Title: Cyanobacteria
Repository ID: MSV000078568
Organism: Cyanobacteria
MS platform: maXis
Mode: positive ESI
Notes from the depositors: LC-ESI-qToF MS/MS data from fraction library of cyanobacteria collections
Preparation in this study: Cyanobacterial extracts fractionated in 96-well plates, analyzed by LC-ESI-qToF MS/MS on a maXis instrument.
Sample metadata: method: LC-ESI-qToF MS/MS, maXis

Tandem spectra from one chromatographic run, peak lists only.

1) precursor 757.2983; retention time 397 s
317.1845;4 353.1617;73 354.1623;17 355.1580;32 356.1602;9 389.1377;100 390.1401;24 391.1364;75 392.1368;13 393.1339;8

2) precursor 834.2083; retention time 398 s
133.0892;6 204.9936;6 252.1057;6 254.1102;5 281.0616;5 318.3088;5 336.9933;5 338.1818;5 353.1603;48 354.1624;16 355.1630;20 359.1127;5 359.2183;6 366.2229;6 377.2162;6 389.1388;100 390.1403;26 391.1342;69 393.1274;9 430.0725;7 432.0634;12 446.1015;7 465.1602;7 466.0600;10 470.0975;6 470.3535;6 510.2140;5 550.0698;6 563.2220;6 613.6568;7 698.8269;6 702.9050;6 709.3996;6 741.9626;5 817.5452;6 831.4893;9

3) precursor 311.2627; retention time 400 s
121.1041;11 123.1275;9 125.0986;11 129.9894;11 147.1132;9 154.0710;11 161.0961;10 179.0961;10 185.1309;11 188.9743;11 220.1202;14 230.0780;9 232.0323;10 233.1857;10 235.9107;9 236.0697;10 238.1045;9 248.0709;9 249.1818;10 251.1776;10 254.0625;14 255.8548;9 265.1508;9 273.0383;14 275.1966;9 276.2376;11 289.0727;9 291.1570;10 291.1994;9 291.2318;9 295.2362;10 295.7973;9 297.1921;12 309.1333;17 309.1770;9 309.2371;100

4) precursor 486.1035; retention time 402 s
159.1190;9 180.0613;10 200.9951;8 209.8517;9 211.0065;10 222.1236;11 224.0766;8 249.1878;9 262.1773;10 263.1224;9 288.9276;9 317.1979;8 320.0435;9 354.3982;10 359.2064;8 365.2366;8 376.1627;8 383.1490;12 397.1432;9 403.1927;9 414.0814;9 414.1442;8 415.1553;10 424.9734;8 442.1498;12 442.2043;8 446.0832;12 447.1180;11 448.1194;43 450.1151;35 451.1136;11 452.1367;11 454.1192;9 456.2592;12 470.1111;9 484.0969;100

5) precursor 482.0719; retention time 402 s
105.0691;26 127.0337;26 135.0825;23 135.1102;24 143.0617;25 153.0473;27 154.9639;23 177.1065;21 198.9715;27 211.1829;25 225.1295;25 229.0163;27 255.2278;22 260.1607;23 271.1700;24 293.2524;23 305.0451;23 347.1706;29 350.1622;29 376.1649;31 378.3606;25 396.2910;24 405.0031;22 410.1068;25 412.1405;37 416.2834;23 444.0909;60 445.0841;32 446.0807;100 448.1166;89 449.1135;35 450.1142;46 462.1233;26 467.2201;26 479.0425;25 480.0670;66

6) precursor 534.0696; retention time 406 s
118.9994;12 140.9624;11 141.0239;12 155.0603;11 167.1766;11 264.9393;10 291.0984;11 312.0819;13 312.2648;10 330.0645;11 335.2189;13 379.1965;13 384.0799;11 389.2143;16 395.9377;11 398.8816;11 402.3033;12 419.1850;14 455.0433;11 475.9321;12 488.0815;17 491.7649;13 494.0618;15 495.0941;18 496.0838;59 497.0706;21 498.0723;23 500.1225;18 502.1032;15 520.1230;13 531.3004;12 531.3480;12 531.3859;15 532.0141;30 532.0620;100 532.3380;11

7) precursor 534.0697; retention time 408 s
208.0707;6 233.0972;5 248.1269;5 262.9229;5 286.0219;5 288.0194;9 301.1331;6 311.2675;6 312.2370;5 369.0766;5 380.1316;7 398.2464;5 415.0212;5 422.0202;5 422.3473;4 457.1436;5 463.4674;5 466.9230;5 468.1753;5 472.1195;5 475.1428;5 494.0802;7 495.0750;8 496.0790;19 497.0741;11 498.0334;5 498.0772;12 499.0793;8 500.0772;4 516.0060;5 529.8732;5 531.0939;5 531.1384;8 531.3834;9 532.0624;100 532.3620;5

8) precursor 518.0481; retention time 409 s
123.1141;4 132.0120;4 145.1018;5 175.0965;4 182.0752;5 199.1314;4 215.2195;4 267.0789;5 288.0237;7 288.9263;4 292.0510;5 294.0435;4 304.1176;5 309.2095;5 311.7028;5 359.2090;7 393.0171;5 412.7701;5 417.7382;4 440.0740;9 441.0706;4 441.2963;5 444.0884;5 475.2731;4 480.0650;68 481.0674;14 482.0619;100 483.0658;25 484.0578;49 485.0618;16 499.1028;4 515.1169;8 515.3035;8 516.0412;23 516.1039;7 516.3226;5

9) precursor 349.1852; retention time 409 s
117.0730;62 149.1331;100 151.0961;87 164.9404;95 167.0791;72 216.1194;80 219.2054;57 223.0618;59 231.9076;61 255.1736;72 267.1732;70 271.1273;62 279.9068;67 314.0615;75 316.2450;61 347.1725;77

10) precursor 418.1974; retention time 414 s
105.0709;21 119.0841;15 122.0650;12 123.0433;12 144.0606;15 207.0555;15 211.0640;13 226.9544;16 239.8945;14 264.9103;13 271.1892;13 286.0711;16 297.2874;14 297.8985;12 302.3393;13 309.2056;24 331.0235;12 336.1077;19 337.6978;13 339.1037;11 348.0049;11 350.3181;12 351.8358;13 353.0875;16 374.0869;15 376.1013;11 380.1701;13 382.2124;100 383.2170;39 384.1721;12 384.2127;33 386.0992;15 397.1585;12 416.0659;33 416.3051;12

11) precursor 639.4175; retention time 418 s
123.0876;5 137.0721;4 173.0772;3 183.0648;4 197.1396;4 267.2058;3 277.1245;4 291.2008;6 293.2012;4 293.2251;4 297.0991;4 301.1609;4 309.2446;3 311.2563;100 312.2586;18 313.2581;9 318.2089;5 330.0940;4 349.1786;16 350.1757;6 351.1839;3 425.9381;3 438.3205;4 477.3147;4 536.0901;4 595.3650;3 619.0019;5 637.1068;4

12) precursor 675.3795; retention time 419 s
138.1156;8 157.1588;5 179.1064;8 195.0937;7 215.1053;6 226.9462;13 229.0944;9 247.1277;10 277.1375;7 281.1343;7 292.9012;6 297.1092;7 301.1503;7 311.2636;7 331.1645;6 331.1903;7 332.9565;7 337.0948;7 347.1797;6 349.1761;100 350.1776;23 350.8922;6 351.1727;6 372.8945;6 386.1386;6 409.1347;8 480.0910;8 493.0341;7 521.0953;6 535.2468;7 557.9948;6 573.1642;6 594.8644;6 623.2870;7 673.4640;6

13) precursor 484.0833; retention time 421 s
101.0112;11 139.0336;11 154.0777;10 167.0425;11 175.0143;10 185.0406;10 195.0209;11 216.9241;12 222.0435;14 224.0413;19 276.1404;10 350.8930;15 377.0197;16 405.0011;21 405.0121;17 407.0110;22 408.0177;11 409.0031;30 414.0581;13 416.0515;10 422.0802;17 442.2026;14 444.0903;15 446.0873;49 447.0941;15 448.0811;41 450.0325;17 451.0445;24 452.0238;31 453.0274;17 454.0242;27 456.0208;13 457.0358;10 458.0642;14 481.2531;17 482.0740;100

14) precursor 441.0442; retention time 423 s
161.0802;9 199.0972;9 209.1194;9 214.9151;13 226.9421;13 249.1807;11 307.1682;9 321.7395;10 323.1726;9 352.9449;11 355.0268;9 360.7724;9 363.2506;18 372.1562;9 376.9516;11 395.2125;10 399.1872;10 399.2350;9 403.0619;33 403.1162;20 404.0632;12 404.1129;10 405.0484;15 405.1205;16 405.3825;10 406.0591;14 407.0458;25 407.0993;9 423.2875;11 423.3735;10 437.2115;13 438.2900;11 439.0373;100 439.2669;13 439.3365;9

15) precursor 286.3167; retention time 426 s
58.9685;6 101.0566;5 102.8895;7 107.0681;5 111.1169;6 113.1327;13 125.1320;6 126.9934;5 127.1482;11 128.1061;5 133.1075;5 146.1227;6 150.9985;6 170.9839;5 173.1036;6 183.2132;6 197.2321;6 217.0893;6 218.0875;5 220.9367;10 223.0294;7 244.1575;6 247.8985;6 249.1472;5 266.2505;5 268.3013;16 268.3297;8 269.3059;5 283.9349;6 284.1664;7 284.2955;13 284.3323;100

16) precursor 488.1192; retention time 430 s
106.1347;6 147.8769;5 155.1129;4 200.9556;5 235.0248;4 264.0678;5 290.9259;5 301.1645;5 312.2655;4 320.0543;4 325.7837;4 360.8984;5 369.0382;10 371.0307;4 376.8331;4 387.3328;4 405.1274;5 407.0486;4 414.1545;9 415.0986;5 416.1560;5 418.1669;6 419.1797;5 437.1173;5 444.9331;5 450.1328;25 451.1276;15 452.1288;20 453.1286;10 454.1278;8 458.0253;4 459.0439;4 485.7934;4 486.1104;100 486.2469;5 486.3044;5

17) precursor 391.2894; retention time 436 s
100.9986;16 149.0202;55 167.0381;15 181.9438;15 189.0864;17 195.0134;16 208.9015;18 277.2208;17 277.6949;18 284.0220;15 289.0687;14 299.2507;18 311.1576;20 311.2569;54 312.2565;39 313.2546;16 321.0984;16 324.9042;19 330.1232;15 332.9970;16 334.0402;19 336.1168;15 345.2378;16 346.2369;16 347.0781;16 347.2503;100 349.1931;20 354.1849;16 361.2048;15 363.3186;15 367.1754;16 377.3357;23 389.1894;17 389.2348;22 389.2707;43 389.3292;21

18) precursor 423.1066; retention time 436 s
136.9720;7 138.0199;9 181.0509;10 207.0874;8 214.9188;7 216.9250;9 231.9988;8 256.0744;7 260.1021;7 271.1024;6 285.1804;8 286.0714;7 287.0858;7 288.0742;7 288.9402;8 289.1432;9 311.2457;8 313.2652;9 329.1042;6 335.1906;9 349.1725;9 354.9307;7 387.0235;9 387.1201;100 388.1177;20 389.0465;11 389.1195;60 389.1761;8 391.1180;8 396.0918;7 421.1112;7 421.2361;8 423.1096;8

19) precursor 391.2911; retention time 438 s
105.0732;27 149.0211;50 162.0167;25 171.1217;26 220.9269;18 233.0336;18 242.2620;19 251.0828;21 253.9354;18 261.1279;19 268.0590;24 270.3186;18 270.9046;23 275.1931;20 296.9071;24 306.1690;22 311.2558;100 312.2581;45 312.7439;20 313.1876;18 321.1696;20 323.2560;18 333.1821;28 333.2875;21 336.0911;20 344.1254;27 347.2548;95 348.2608;49 350.1771;18 353.1592;20 353.1854;24 354.1023;21 361.2085;19 389.1199;42 389.1806;47 389.3722;33

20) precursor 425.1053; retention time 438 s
103.0551;7 105.0691;7 131.0830;5 143.0475;6 194.1028;7 274.0750;6 288.0678;5 288.9118;6 292.9185;5 298.0846;5 312.2549;5 315.1807;7 328.1192;7 330.1050;5 338.2289;5 350.1920;5 354.0424;5 355.1972;6 358.1021;5 358.1624;5 359.0971;5 367.2134;6 383.0945;6 387.1204;100 387.6548;4 388.1261;44 389.1187;88 390.1174;17 391.1129;19 392.1222;10 407.4582;5 422.0737;7 422.1146;10 423.0938;8 423.2275;5 423.4235;5

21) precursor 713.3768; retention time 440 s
98.0617;3 158.9631;3 260.0799;3 262.9249;4 282.8753;4 311.2552;100 312.2583;29 313.2638;3 357.1754;4 387.1213;55 388.1226;14 389.1189;52 390.1212;11 391.1158;11 392.1193;3 423.0983;45 424.0988;11 425.0941;46 426.0962;11 427.0906;13 443.0952;3 464.2898;4 575.0424;4 651.4370;4 671.4427;3 692.1901;3 711.4351;10

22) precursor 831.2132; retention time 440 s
387.1201;49 388.1246;16 389.1177;100 390.1200;34 391.1149;33 392.1166;13 423.0958;13 424.1014;9 425.0948;97 426.0956;25 427.0919;54 428.0951;12 429.0922;12 430.0898;3 828.2045;3 829.1992;5

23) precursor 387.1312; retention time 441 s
95.0869;40 107.9775;47 114.9506;43 156.0557;45 177.1115;48 190.1658;43 201.0173;48 201.0370;41 220.9755;55 238.1007;53 238.9860;41 256.0292;64 256.0880;100 258.8393;58 265.0819;40 275.0770;55 311.2512;32 327.2178;45 347.2282;59 348.2339;80 349.1321;32 350.7092;42 366.1258;48 368.1137;46 370.1399;52 384.1931;78 385.0869;61 385.1689;44 385.2303;47

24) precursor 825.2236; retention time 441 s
387.1225;100 388.1248;15 389.1191;63 390.1215;8 391.1166;6 423.0992;65 424.1012;11 425.0963;59 426.0991;10 427.0938;15

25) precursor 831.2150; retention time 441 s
387.1222;49 388.1237;16 389.1189;100 390.1217;29 391.1172;32 392.1187;7 423.0979;16 424.1028;7 425.0964;69 426.0981;27 427.0931;61 428.0938;14 429.0898;10 829.1990;4

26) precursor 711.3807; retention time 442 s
145.0585;5 152.1447;7 162.0519;7 242.2461;7 246.1867;8 262.8831;6 303.9645;5 306.1753;6 308.1652;7 309.1321;7 309.3421;5 311.2553;100 311.2969;11 312.2609;15 313.8918;5 314.1845;7 325.2731;5 327.1242;6 363.1660;7 383.2067;5 387.1214;71 388.1284;10 389.1188;46 390.1156;13 399.8481;7 423.0980;46 424.1021;7 425.0975;43 426.1026;16 427.0962;7 568.0909;5 646.8127;5 694.6586;5 695.3145;6 707.4695;5 709.4503;6

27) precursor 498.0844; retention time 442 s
141.0552;8 157.0243;7 171.1161;7 184.0056;7 193.0004;7 208.0683;7 221.0329;7 229.0550;7 234.0276;7 236.0594;17 253.0033;7 269.2066;7 296.1902;7 333.1560;7 338.8434;8 369.0417;14 371.0441;7 386.7564;9 387.1195;100 388.1222;17 389.1188;11 392.1135;9 405.0112;11 407.0081;23 409.0136;14 423.0952;52 424.0906;13 428.0741;15 430.0671;8 464.0492;12 466.0559;20 466.1143;7 468.0470;20 470.0367;10 470.1361;7 495.5671;9

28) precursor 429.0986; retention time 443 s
388.1252;16 389.1195;100 390.1222;51 391.1165;77 392.1191;17 393.1256;4 426.0978;3 427.0928;11

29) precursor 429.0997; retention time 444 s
388.1245;16 389.1191;100 390.1212;62 391.1165;78 392.1185;13 393.1224;4 426.0999;5 427.0919;10

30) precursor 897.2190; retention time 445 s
387.1207;100 388.1252;17 389.1186;67 390.1228;11 391.1128;11 392.1160;5 423.0981;52 424.1057;16 425.0966;64 426.0962;12 427.0938;24 428.0917;4 493.0941;4 495.0931;6 497.0888;6

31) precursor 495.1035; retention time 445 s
139.0288;6 141.0497;8 195.0190;5 207.0372;5 220.0695;11 222.0633;6 231.0435;8 233.0436;9 288.9241;7 361.1708;5 387.1162;7 388.1261;6 405.0121;6 405.9773;5 408.1239;6 410.1194;12 425.1014;8 429.0842;5 444.1053;40 445.1094;12 446.1027;44 447.1020;6 448.0998;17 450.0984;7 457.0865;5 457.1169;11 458.1170;10 459.1140;23 461.1114;5 465.0475;5 466.0449;20 467.0481;6 468.0432;5 470.0367;5 493.0557;22 493.0956;100

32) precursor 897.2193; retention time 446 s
220.0687;3 295.9478;3 357.1275;3 357.6505;3 358.9815;3 387.1241;100 388.1265;26 389.1192;70 389.2022;3 390.1207;18 391.1148;7 391.1692;4 392.1244;6 405.8730;3 422.1740;4 423.0993;66 424.1015;16 425.0963;97 426.0973;21 427.0940;31 428.0953;5 428.1512;5 429.0950;8 432.9001;4 446.0916;5 447.1569;3 493.0876;4 495.0988;7 496.0978;6 572.0078;4 649.9310;4 719.2022;3 853.0152;3

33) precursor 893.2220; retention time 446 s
198.9884;3 220.9891;3 226.9579;3 309.1200;5 325.0621;3 350.0544;3 387.0666;3 387.1209;100 388.1229;18 389.1200;44 390.1214;7 391.1240;8 405.1236;3 409.3447;4 410.1827;4 423.0998;72 424.1012;7 424.6989;4 424.9532;4 425.0963;51 426.0966;13 427.0937;7 428.1003;3 429.1048;4 444.0877;3 456.1448;3 457.1230;5 492.0544;4 495.1004;13 497.0840;4 623.8645;6 657.2426;3 694.4401;3 818.5521;3 827.6479;3 890.2661;4

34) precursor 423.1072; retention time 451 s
135.1212;9 144.0674;9 156.0105;9 157.0464;8 159.1183;9 193.0177;14 194.0243;9 194.1990;8 202.1216;7 207.0921;8 216.9215;8 227.1998;10 249.0894;10 251.1195;10 261.2135;12 273.1881;9 273.8860;8 288.9203;15 300.0244;9 317.9413;8 323.1866;11 329.2182;8 380.2001;9 381.1631;10 385.2305;8 386.0825;9 387.1201;100 388.1204;32 389.1182;88 390.1263;13 405.6505;8 410.1646;10 420.0823;17 421.0289;9 421.2301;34 421.3107;9

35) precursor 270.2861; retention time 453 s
103.0731;5 107.0859;5 111.1188;7 112.1319;7 117.0837;6 118.1002;7 123.1206;7 137.1326;6 139.1043;6 145.0657;6 149.1313;6 156.8898;5 157.1217;6 187.1697;7 197.1338;6 206.1573;6 211.2086;22 215.1402;6 229.2142;100 230.2186;18 231.2229;4 245.1013;6 247.2288;6 262.1415;6 267.1598;6 268.2052;7

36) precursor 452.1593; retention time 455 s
96.0911;6 97.9968;6 173.0771;8 238.0917;8 239.1739;7 252.0673;7 267.1665;6 273.1693;6 274.0219;7 320.2532;6 333.0509;8 341.1189;8 353.0316;6 359.1716;5 370.1708;6 381.2576;8 398.7667;6 407.1162;9 407.3532;6 413.2754;9 416.1727;100 417.1782;11 417.3312;9 418.0309;6 418.1714;48 419.1769;11 419.4503;5 420.1596;7 429.2960;7 432.2660;9 449.0871;5 449.3008;6 450.0309;7 450.2505;8

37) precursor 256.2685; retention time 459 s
91.9195;89 114.9487;74 121.1040;96 126.1357;70 136.9743;100 145.1426;74 149.1356;89 172.1673;78 181.0803;65 189.1273;70 195.0717;72 201.2181;78 217.9286;87

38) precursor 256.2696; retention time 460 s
79.8743;58 82.8706;84 88.0758;81 102.0895;100 111.8501;61 113.0574;57 116.1059;67 124.8448;72 130.1276;64 142.1300;57 147.1178;60 154.1301;63 156.1056;64 160.8408;70 171.9818;81 173.1086;63 179.0638;69 179.1118;81 186.9276;57 191.9735;57 201.0627;60 204.1193;64 213.0698;64 214.9274;63 217.0215;63 219.2072;75 223.0707;57 229.2542;57 232.9210;69 237.2235;84

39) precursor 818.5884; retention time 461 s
158.9633;15 216.9277;26 226.9582;14 257.2252;16 268.0951;53 285.1498;19 291.1837;15 349.2346;15 386.1075;17 395.2574;15 398.9020;16 427.1300;22 486.0987;21 490.8713;18 492.0847;18 493.9894;20 528.0927;20 542.3285;100 543.3137;18 586.0726;15 587.9581;17 645.1089;15 668.3656;15 690.8356;18 732.2405;17 747.6208;16 751.4677;20 751.7296;19 752.8595;18 815.4835;15 815.5250;27 816.5109;25 816.5822;16

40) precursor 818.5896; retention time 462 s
120.0810;17 129.9914;15 158.9632;17 226.9506;20 226.9846;22 233.9000;16 239.0970;16 244.9269;15 268.0962;44 269.9911;16 270.1285;18 296.1254;15 305.1769;18 327.9242;16 347.2667;16 362.9312;16 384.0920;15 495.0893;16 497.0815;23 527.2101;17 536.0806;16 542.3260;100 543.0103;19 543.3266;30 544.3421;16 612.0836;15 644.7549;15 706.8610;18 726.1564;19 750.3275;16 771.9718;21 794.5858;15 815.5145;48 816.2255;18 816.4984;21 817.0880;16
